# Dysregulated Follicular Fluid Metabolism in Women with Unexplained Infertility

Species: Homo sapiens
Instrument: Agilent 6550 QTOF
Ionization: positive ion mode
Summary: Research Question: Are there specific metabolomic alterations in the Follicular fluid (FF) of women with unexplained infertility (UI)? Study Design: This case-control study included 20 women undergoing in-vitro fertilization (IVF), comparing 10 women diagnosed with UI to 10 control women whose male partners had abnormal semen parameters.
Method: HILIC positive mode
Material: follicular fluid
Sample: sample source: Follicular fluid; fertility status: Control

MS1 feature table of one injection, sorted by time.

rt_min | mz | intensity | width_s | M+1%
11.35 | 348.0672 | 1.0e3 | 39 | -
11.41 | 193.1175 | 2.3e3 | 543 | -
11.41 | 296.1135 | 1.9e3 | 88 | -
11.41 | 490.7884 | 1.5e3 | 186 | -
11.41 | 168.0732 | 1.2e3 | 74 | -
11.41 | 553.2963 | 1.1e3 | 74 | -
11.49 | 216.0844 | 5.0e3 | 21 | -
11.49 | 132.0631 | 4.6e3 | 75 | -
11.49 | 302.1563 | 3.4e3 | 21 | -
11.49 | 303.1524 | 2.8e3 | 50 | -
11.49 | 335.1785 | 2.5e3 | 110 | -
11.49 | 155.0454 | 2.0e3 | 223 | -
11.49 | 296.1298 | 2.0e3 | 88 | -
11.49 | 367.1453 | 1.4e3 | 86 | -
11.49 | 494.7946 | 1.2e3 | 149 | -
11.49 | 417.2119 | 1.2e3 | 318 | -
11.49 | 502.3683 | 1.1e3 | 32 | -
11.49 | 293.1844 | 1.1e3 | 94 | -
11.55 | 131.0518 | 7.0e3 | 221 | -
11.55 | 452.8391 | 6.3e3 | 418 | -
11.55 | 391.1670 | 5.7e3 | 22 | -
11.55 | 194.9707 | 3.1e3 | 457 | -
11.55 | 477.2517 | 1.0e3 | 53 | -
11.64 | 153.0643 | 2.3e3 | 560 | -
11.64 | 670.7693 | 1.5e3 | 201 | -
11.64 | 451.2519 | 1.2e3 | 34 | -
11.64 | 526.4254 | 9.8e2 | 27 | -
11.70 | 299.1454 | 2.5e3 | 179 | -
11.78 | 129.9923 | 1.7e3 | 113 | -
11.78 | 155.1160 | 1.4e3 | 381 | -
11.78 | 182.0818 | 1.3e3 | 34 | -
11.78 | 440.2347 | 1.3e3 | 66 | -
11.78 | 124.1100 | 1.1e3 | 47 | -
11.84 | 349.1572 | 3.5e3 | 23 | -
11.84 | 290.1215 | 3.5e3 | 111 | -
11.84 | 303.0924 | 2.8e3 | 30 | -
11.84 | 107.0487 | 2.6e3 | 70 | -
11.84 | 201.0414 | 2.0e3 | 226 | -
11.84 | 396.2101 | 1.4e3 | 44 | -
11.84 | 129.0644 | 1.2e3 | 70 | -
11.84 | 115.0524 | 1.1e3 | 75 | -
11.84 | 231.0816 | 9.1e2 | 30 | -
11.94 | 277.1159 | 6.4e3 | 41 | -
11.94 | 136.0595 | 2.3e3 | 88 | -
11.94 | 267.1245 | 1.2e3 | 32 | -
12.00 | 242.1004 | 5.5e3 | 27 | -
12.00 | 277.0824 | 5.1e3 | 17 | -
12.00 | 172.1306 | 2.1e3 | 32 | -
12.00 | 258.1062 | 2.0e3 | 31 | -
12.00 | 382.1690 | 1.6e3 | 36 | -
12.00 | 234.9053 | 1.6e3 | 407 | -
12.00 | 274.1252 | 1.4e3 | 32 | -
12.08 | 121.0353 | 4.9e3 | 168 | -
12.08 | 142.9996 | 3.1e3 | 319 | -
12.08 | 238.1065 | 2.4e3 | 30 | -
12.08 | 237.0872 | 1.7e3 | 25 | -
12.08 | 176.0363 | 1.1e3 | 32 | -
12.08 | 301.1372 | 1.0e3 | 117 | -
12.14 | 100.0761 | 4.8e3 | 491 | -
12.14 | 194.0464 | 1.5e3 | 45 | -
12.14 | 168.0663 | 1.4e3 | 34 | -
12.14 | 327.1735 | 1.3e3 | 39 | -
12.14 | 784.7128 | 1.3e3 | 144 | -
12.14 | 243.0747 | 1.2e3 | 26 | -
12.14 | 187.0723 | 1.2e3 | 37 | -
12.23 | 202.1146 | 1.1e3 | 78 | -
12.23 | 345.1625 | 9.5e2 | 20 | -
12.29 | 173.0690 | 5.1e3 | 49 | -
12.29 | 220.0790 | 4.8e3 | 29 | -
12.29 | 338.1593 | 3.2e3 | 17 | -
12.29 | 174.0540 | 2.9e3 | 49 | -
12.29 | 186.0836 | 1.9e3 | 20 | -
12.29 | 288.1064 | 1.7e3 | 34 | -
12.29 | 460.8252 | 1.5e3 | 89 | -
12.29 | 201.0650 | 1.4e3 | 34 | -
12.29 | 215.0822 | 1.3e3 | 17 | -
12.29 | 296.1295 | 1.3e3 | 25 | -
12.29 | 162.0201 | 1.1e3 | 28 | -
12.29 | 217.1328 | 1.0e3 | 29 | -
12.29 | 468.9573 | 9.7e2 | 92 | -
12.29 | 290.2654 | 9.2e2 | 35 | -
12.37 | 232.1159 | 4.6e3 | 31 | -
12.37 | 146.0583 | 4.3e3 | 52 | -
12.37 | 174.0756 | 3.4e3 | 20 | -
12.37 | 378.0818 | 3.2e3 | 20 | -
12.37 | 202.0487 | 3.1e3 | 52 | -
12.37 | 298.0936 | 2.3e3 | 17 | -
12.37 | 301.0769 | 2.0e3 | 34 | -
12.37 | 614.7522 | 1.4e3 | 131 | -
12.37 | 137.0679 | 1.3e3 | 79 | -
12.42 | 294.1149 | 7.7e3 | 25 | -
12.42 | 369.1838 | 2.9e3 | 120 | -
12.42 | 368.1525 | 2.8e3 | 38 | -
12.42 | 219.0800 | 2.5e3 | 25 | -
12.42 | 110.0347 | 2.1e3 | 129 | -
12.42 | 328.1032 | 1.5e3 | 17 | -
12.42 | 550.8107 | 1.3e3 | 307 | -
12.42 | 136.0388 | 1.3e3 | 60 | -
12.42 | 566.7808 | 1.3e3 | 204 | -
12.42 | 496.2704 | 8.5e2 | 37 | -
